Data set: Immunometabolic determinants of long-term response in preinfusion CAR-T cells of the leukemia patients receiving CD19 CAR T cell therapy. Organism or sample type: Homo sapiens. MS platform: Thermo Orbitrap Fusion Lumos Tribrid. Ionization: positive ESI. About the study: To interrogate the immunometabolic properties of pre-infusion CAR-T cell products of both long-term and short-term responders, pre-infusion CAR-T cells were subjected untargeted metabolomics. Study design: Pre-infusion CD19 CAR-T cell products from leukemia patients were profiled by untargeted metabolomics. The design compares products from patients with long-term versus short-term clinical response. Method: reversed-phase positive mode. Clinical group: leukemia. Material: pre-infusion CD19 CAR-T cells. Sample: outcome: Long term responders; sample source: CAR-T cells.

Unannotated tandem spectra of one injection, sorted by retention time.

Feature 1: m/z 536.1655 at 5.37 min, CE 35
m/e | Abund (%)
73.0466 | 11
149.0448 | 26
167.0552 | 17
281.0514 | 34
283.0307 | 7
299.0621 | 100
344.9769 | 21
359.0285 | 10
415.0370 | 16
503.1084 | 24

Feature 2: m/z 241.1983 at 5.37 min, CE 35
m/e | Abund (%)
56.0044 | 3
75.0259 | 85
93.0365 | 100
96.9900 | 3
115.0573 | 10
119.0525 | 4
143.1578 | 3
179.9073 | 3
213.1668 | 7
241.1987 | 35

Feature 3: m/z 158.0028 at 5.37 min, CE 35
m/e | Abund (%)
58.0650 | 3
60.9864 | 9
78.9969 | 59
87.0442 | 5
97.0075 | 100
98.0599 | 3
106.9918 | 83
112.0755 | 8
125.0025 | 63
158.0029 | 4

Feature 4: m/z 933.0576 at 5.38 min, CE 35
m/e | Abund (%)
178.2780 | 27
178.2878 | 100
593.3200 | 42
593.8217 | 27
925.2363 | 17
926.1252 | 18
928.1805 | 17
928.8849 | 30
929.5334 | 33
930.3260 | 18

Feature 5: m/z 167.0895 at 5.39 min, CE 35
m/e | Abund (%)
56.9648 | 10
79.0542 | 4
84.9597 | 100
102.9704 | 14
104.0577 | 12
107.0856 | 3
109.0649 | 3
120.9809 | 3
121.0843 | 71
125.9864 | 3

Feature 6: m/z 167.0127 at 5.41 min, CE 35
m/e | Abund (%)
56.9648 | 12
79.0541 | 3
84.9597 | 100
102.9703 | 15
104.0576 | 15
107.0856 | 3
109.0648 | 3
120.9809 | 4
121.0843 | 68
125.9864 | 3

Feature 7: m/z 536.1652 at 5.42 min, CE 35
m/e | Abund (%)
73.0466 | 12
149.0449 | 26
167.0553 | 18
281.0515 | 43
299.0622 | 100
344.9768 | 20
359.0285 | 11
415.0374 | 18
503.1089 | 32
519.1403 | 14

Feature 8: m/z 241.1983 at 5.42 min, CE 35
m/e | Abund (%)
57.9378 | 3
75.0260 | 65
93.0366 | 100
115.0574 | 8
150.0076 | 3
169.1227 | 3
169.1708 | 3
199.9968 | 3
213.1674 | 5
241.1989 | 38

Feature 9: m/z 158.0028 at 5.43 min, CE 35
m/e | Abund (%)
60.9864 | 5
67.0542 | 3
78.9970 | 37
84.0445 | 4
97.0076 | 100
106.9920 | 55
112.0756 | 5
120.0236 | 5
125.0026 | 68
158.0026 | 3

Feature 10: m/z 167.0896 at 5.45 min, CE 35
m/e | Abund (%)
56.9647 | 12
79.0542 | 2
84.9597 | 100
102.9703 | 16
104.0576 | 13
107.0855 | 3
109.0648 | 3
120.9809 | 2
121.0842 | 75
125.9863 | 4

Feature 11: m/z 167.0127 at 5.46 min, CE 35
m/e | Abund (%)
56.9647 | 12
79.0541 | 4
84.9596 | 100
94.0731 | 3
102.9702 | 15
104.0575 | 14
107.0854 | 3
120.9809 | 3
121.0841 | 69
125.9862 | 3

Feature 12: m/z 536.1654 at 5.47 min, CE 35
m/e | Abund (%)
73.0467 | 12
149.0448 | 24
167.0554 | 18
281.0513 | 37
283.0313 | 10
299.0621 | 100
344.9767 | 23
359.0289 | 10
415.0370 | 17
503.1087 | 22

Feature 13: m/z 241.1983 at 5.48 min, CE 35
m/e | Abund (%)
75.0260 | 85
85.9592 | 3
93.0366 | 100
115.0573 | 7
135.0000 | 3
152.0609 | 3
199.9970 | 4
213.1673 | 9
241.1988 | 41

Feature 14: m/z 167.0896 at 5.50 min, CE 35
m/e | Abund (%)
56.9646 | 11
79.0540 | 3
84.9595 | 100
102.9702 | 17
104.0574 | 14
107.0854 | 3
109.0646 | 2
120.9807 | 4
121.0840 | 69
125.9862 | 2

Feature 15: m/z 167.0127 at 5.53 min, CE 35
m/e | Abund (%)
56.9648 | 11
79.0542 | 3
84.9597 | 100
93.0698 | 2
102.9704 | 14
104.0576 | 13
107.0856 | 3
120.9808 | 3
121.0842 | 63
125.9864 | 2

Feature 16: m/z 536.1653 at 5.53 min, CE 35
m/e | Abund (%)
73.0467 | 9
149.0448 | 28
167.0552 | 17
281.0511 | 36
299.0621 | 100
344.9770 | 21
359.0289 | 11
415.0373 | 17
503.1082 | 28
519.1403 | 9

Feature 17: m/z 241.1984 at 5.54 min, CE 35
m/e | Abund (%)
55.0542 | 4
75.0260 | 72
81.0698 | 4
93.0366 | 100
115.0575 | 9
199.9963 | 4
213.1675 | 8
241.1988 | 36

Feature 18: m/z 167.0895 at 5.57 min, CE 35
m/e | Abund (%)
56.9647 | 9
79.0541 | 4
84.9596 | 87
94.0731 | 3
102.9702 | 15
104.0575 | 19
107.0854 | 3
120.9809 | 3
121.0841 | 100
167.0896 | 3

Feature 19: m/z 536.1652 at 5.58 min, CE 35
m/e | Abund (%)
73.0466 | 7
149.0449 | 25
167.0554 | 13
281.0514 | 32
299.0622 | 100
344.9770 | 19
359.0292 | 11
415.0371 | 19
503.1088 | 26
519.1413 | 8

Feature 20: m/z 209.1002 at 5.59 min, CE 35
m/e | Abund (%)
84.9597 | 1
94.0732 | 1
104.0576 | 5
121.0842 | 100
132.0526 | 1
163.0949 | 6
167.0898 | 13

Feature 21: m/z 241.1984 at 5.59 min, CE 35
m/e | Abund (%)
55.0542 | 4
75.0260 | 65
93.0366 | 100
115.0575 | 7
117.0121 | 3
141.0731 | 3
150.8585 | 3
157.0588 | 3
213.1670 | 5
241.1987 | 39

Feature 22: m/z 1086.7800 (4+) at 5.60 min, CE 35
m/e | Abund (%)
392.1457 | 9
544.2055 | 8
661.2840 | 19
1086.7853 | 14
1190.2633 | 12
1190.5925 | 10
1222.2787 | 41
1222.6135 | 100
1222.9476 | 81
1223.2819 | 33

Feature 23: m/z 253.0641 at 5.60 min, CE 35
m/e | Abund (%)
75.0261 | 6
93.0366 | 6
98.9842 | 22
105.0700 | 5
193.0840 | 5
222.8128 | 4
230.2144 | 4
253.0645 | 100

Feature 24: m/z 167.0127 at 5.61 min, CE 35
m/e | Abund (%)
56.9647 | 9
79.0541 | 5
84.9596 | 75
93.0697 | 2
94.0731 | 4
102.9702 | 12
104.0575 | 21
109.0647 | 2
121.0841 | 100
125.9863 | 2

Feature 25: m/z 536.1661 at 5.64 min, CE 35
m/e | Abund (%)
73.0466 | 14
149.0448 | 28
167.0553 | 17
281.0514 | 40
299.0622 | 100
344.9770 | 14
359.0291 | 9
415.0377 | 18
503.1082 | 26
519.1396 | 8

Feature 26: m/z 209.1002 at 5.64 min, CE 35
m/e | Abund (%)
72.0699 | 2
84.9597 | 11
93.0699 | 2
104.0576 | 5
105.0698 | 2
121.0842 | 100
163.0948 | 6
167.0896 | 16
185.1768 | 3
191.1073 | 3

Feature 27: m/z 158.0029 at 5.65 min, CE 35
m/e | Abund (%)
60.9863 | 10
67.0541 | 4
78.9968 | 56
87.0440 | 5
97.0074 | 100
98.0599 | 4
106.9918 | 71
112.0755 | 9
113.0708 | 4
125.0024 | 61

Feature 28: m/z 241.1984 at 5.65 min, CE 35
m/e | Abund (%)
63.8879 | 4
67.0542 | 5
75.0261 | 77
81.0699 | 4
93.0366 | 100
115.0573 | 10
184.1907 | 3
210.7976 | 3
213.1673 | 7
241.1989 | 38

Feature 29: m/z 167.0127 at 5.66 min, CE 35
m/e | Abund (%)
56.9647 | 11
79.0541 | 4
84.9596 | 100
102.9702 | 16
104.0575 | 14
107.0854 | 3
109.0646 | 2
120.9808 | 3
121.0841 | 72
125.9862 | 3

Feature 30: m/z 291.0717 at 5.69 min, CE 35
m/e | Abund (%)
62.9278 | 4
87.0681 | 4
251.9797 | 4
291.0723 | 100

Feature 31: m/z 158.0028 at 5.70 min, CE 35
m/e | Abund (%)
60.9864 | 7
70.0650 | 5
78.9969 | 35
95.0855 | 4
97.0075 | 100
106.9919 | 52
112.0756 | 4
120.0235 | 6
125.0026 | 70
130.0652 | 8

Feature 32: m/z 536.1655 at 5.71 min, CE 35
m/e | Abund (%)
73.0466 | 9
149.0448 | 30
167.0553 | 16
281.0513 | 33
299.0620 | 100
344.9767 | 18
359.0289 | 10
415.0376 | 16
503.1081 | 25
519.1399 | 9

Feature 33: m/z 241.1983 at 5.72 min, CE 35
m/e | Abund (%)
59.0309 | 4
75.0259 | 80
81.0697 | 4
93.0365 | 100
93.0747 | 4
94.9622 | 4
115.0573 | 9
141.0730 | 4
213.1671 | 9
241.1986 | 40

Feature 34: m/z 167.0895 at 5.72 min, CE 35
m/e | Abund (%)
56.9648 | 12
79.0542 | 4
84.9597 | 100
102.9704 | 16
104.0577 | 11
107.0856 | 4
120.9808 | 3
121.0843 | 64
125.9863 | 3
149.0963 | 3

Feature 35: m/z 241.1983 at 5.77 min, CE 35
m/e | Abund (%)
75.0259 | 55
93.0364 | 100
95.0856 | 4
107.0518 | 4
115.0573 | 7
116.0527 | 6
119.0521 | 4
213.1668 | 6
223.1148 | 6
241.1983 | 38

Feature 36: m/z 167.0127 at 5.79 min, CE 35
m/e | Abund (%)
56.9647 | 11
84.9597 | 100
93.0699 | 4
102.9703 | 14
104.0576 | 11
107.0855 | 10
109.0648 | 4
121.0842 | 56
125.9863 | 4
149.0963 | 5

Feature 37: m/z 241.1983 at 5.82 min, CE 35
m/e | Abund (%)
59.0312 | 3
66.8852 | 4
75.0261 | 72
93.0366 | 100
115.0574 | 9
199.9971 | 3
203.9548 | 3
213.1677 | 9
223.1155 | 5
241.1989 | 37

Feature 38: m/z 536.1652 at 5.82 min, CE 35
m/e | Abund (%)
73.0466 | 10
149.0450 | 23
167.0552 | 14
281.0515 | 30
299.0622 | 100
344.9768 | 18
359.0292 | 8
415.0376 | 16
503.1082 | 23
519.1400 | 8

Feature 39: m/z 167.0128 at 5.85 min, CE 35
m/e | Abund (%)
56.9647 | 13
79.0543 | 4
84.9597 | 100
102.9703 | 15
104.0576 | 11
107.0856 | 4
120.9810 | 4
121.0842 | 55
125.9863 | 4
149.0962 | 3

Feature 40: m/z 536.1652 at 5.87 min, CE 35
m/e | Abund (%)
73.0466 | 9
149.0449 | 32
167.0553 | 18
239.0953 | 8
281.0514 | 33
299.0622 | 100
344.9768 | 21
415.0373 | 21
503.1088 | 18
519.1399 | 8

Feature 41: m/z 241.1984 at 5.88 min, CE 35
m/e | Abund (%)
67.0542 | 4
75.0259 | 69
81.0696 | 4
93.0364 | 100
95.0853 | 5
115.0573 | 5
141.0730 | 4
213.1671 | 5
223.1155 | 5
241.1986 | 38

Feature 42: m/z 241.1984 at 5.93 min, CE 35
m/e | Abund (%)
75.0260 | 72
93.0366 | 100
115.0573 | 10
149.0049 | 4
165.0729 | 4
199.9970 | 5
213.1669 | 6
223.1144 | 5
237.0034 | 4
241.1988 | 33

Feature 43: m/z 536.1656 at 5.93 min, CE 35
m/e | Abund (%)
73.0467 | 9
149.0449 | 25
167.0553 | 19
281.0513 | 38
283.0308 | 9
299.0621 | 100
344.9767 | 21
415.0374 | 21
503.1084 | 33
519.1399 | 8

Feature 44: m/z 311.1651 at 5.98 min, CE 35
m/e | Abund (%)
63.9784 | 3
64.9773 | 3
101.0207 | 4
126.0626 | 3
301.2891 | 4
311.1660 | 100

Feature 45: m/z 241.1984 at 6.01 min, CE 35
m/e | Abund (%)
75.0261 | 63
81.0698 | 3
93.0366 | 100
115.0575 | 6
116.0526 | 4
141.0732 | 4
211.9373 | 4
213.1674 | 6
223.1157 | 5
241.1989 | 42

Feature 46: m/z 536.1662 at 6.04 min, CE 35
m/e | Abund (%)
73.0466 | 13
149.0450 | 28
167.0553 | 18
281.0514 | 40
299.0622 | 100
344.9770 | 23
359.0298 | 7
415.0376 | 19
503.1086 | 23
519.1393 | 9

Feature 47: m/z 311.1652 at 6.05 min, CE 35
m/e | Abund (%)
58.0390 | 2
136.0620 | 2
177.2063 | 2
179.1549 | 2
311.1655 | 100

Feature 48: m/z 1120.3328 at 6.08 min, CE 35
m/e | Abund (%)
178.2802 | 49
244.0929 | 72
319.1979 | 40
357.1408 | 39
955.4765 | 38
994.6859 | 42
1084.5183 | 48
1116.6010 | 49
1117.3789 | 42
1120.3347 | 100

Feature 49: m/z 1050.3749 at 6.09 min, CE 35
m/e | Abund (%)
244.0934 | 28
319.1987 | 20
357.1415 | 21
470.2263 | 18
709.3403 | 18
955.4760 | 18
1022.4976 | 19
1046.5735 | 15
1047.9363 | 14
1050.3628 | 100

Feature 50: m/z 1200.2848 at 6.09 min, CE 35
m/e | Abund (%)
244.0936 | 100
1109.1422 | 53
1109.5428 | 55
1109.7448 | 68
1165.3265 | 68
1165.5771 | 95
1165.8314 | 79
1166.0780 | 76

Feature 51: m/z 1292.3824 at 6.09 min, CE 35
m/e | Abund (%)
178.2839 | 63
244.0936 | 52
1109.3436 | 55
1109.5427 | 52
1206.5868 | 61
1206.7850 | 67
1206.9845 | 100
1207.1866 | 98
1207.3838 | 65
1247.6158 | 57

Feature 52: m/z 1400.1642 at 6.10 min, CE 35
m/e | Abund (%)
1206.5865 | 50
1206.7844 | 100
1206.9863 | 95
1207.1876 | 100
1207.3855 | 79
1297.1334 | 55
1297.3827 | 56
1297.6371 | 64
1357.9205 | 52
1386.6798 | 72

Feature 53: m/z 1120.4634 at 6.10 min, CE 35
m/e | Abund (%)
244.0935 | 100
319.1983 | 67
357.1412 | 72
470.2262 | 56
808.4064 | 60
1084.5199 | 88
1085.5293 | 60
1101.3182 | 62
1109.5466 | 71
1115.3041 | 81

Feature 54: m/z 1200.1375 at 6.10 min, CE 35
m/e | Abund (%)
178.2863 | 100
244.0934 | 77
357.1415 | 57
470.2258 | 57
1109.5426 | 79
1165.5763 | 100
1165.8259 | 51
1194.7223 | 48
1196.4458 | 51
1197.2361 | 70

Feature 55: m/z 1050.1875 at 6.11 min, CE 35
m/e | Abund (%)
244.0933 | 100
319.1984 | 40
357.1415 | 48
709.3400 | 49
808.4100 | 45
955.4767 | 51
1045.6185 | 50
1046.2952 | 46
1046.4491 | 49
1047.4891 | 40

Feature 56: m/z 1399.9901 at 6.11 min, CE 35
m/e | Abund (%)
1206.5835 | 50
1206.7847 | 61
1206.9850 | 100
1207.1826 | 78
1207.3850 | 60
1207.5885 | 64
1297.3840 | 56
1297.6318 | 49
1357.6620 | 51
1386.6693 | 58

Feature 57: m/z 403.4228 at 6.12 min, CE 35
m/e | Abund (%)
142.1591 | 25
184.2062 | 1
202.2168 | 100

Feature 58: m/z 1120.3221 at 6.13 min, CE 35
m/e | Abund (%)
178.2857 | 100
244.0934 | 87
955.4752 | 48
1101.0430 | 48
1109.5303 | 49
1116.0490 | 55
1116.3414 | 64
1116.9464 | 49
1117.3287 | 50
1118.3728 | 75

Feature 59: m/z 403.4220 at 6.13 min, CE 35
m/e | Abund (%)
93.9604 | 1
142.1591 | 38
143.1625 | 21
147.1571 | 1
184.2064 | 2
185.2093 | 2
202.2168 | 100
203.2202 | 96
259.0070 | 1
372.3274 | 1

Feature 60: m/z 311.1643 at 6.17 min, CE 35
m/e | Abund (%)
82.9915 | 1
83.9683 | 1
89.9503 | 1
133.9859 | 1
137.0650 | 2
202.0822 | 2
229.1166 | 2
247.0682 | 2
293.1548 | 2
311.1652 | 100
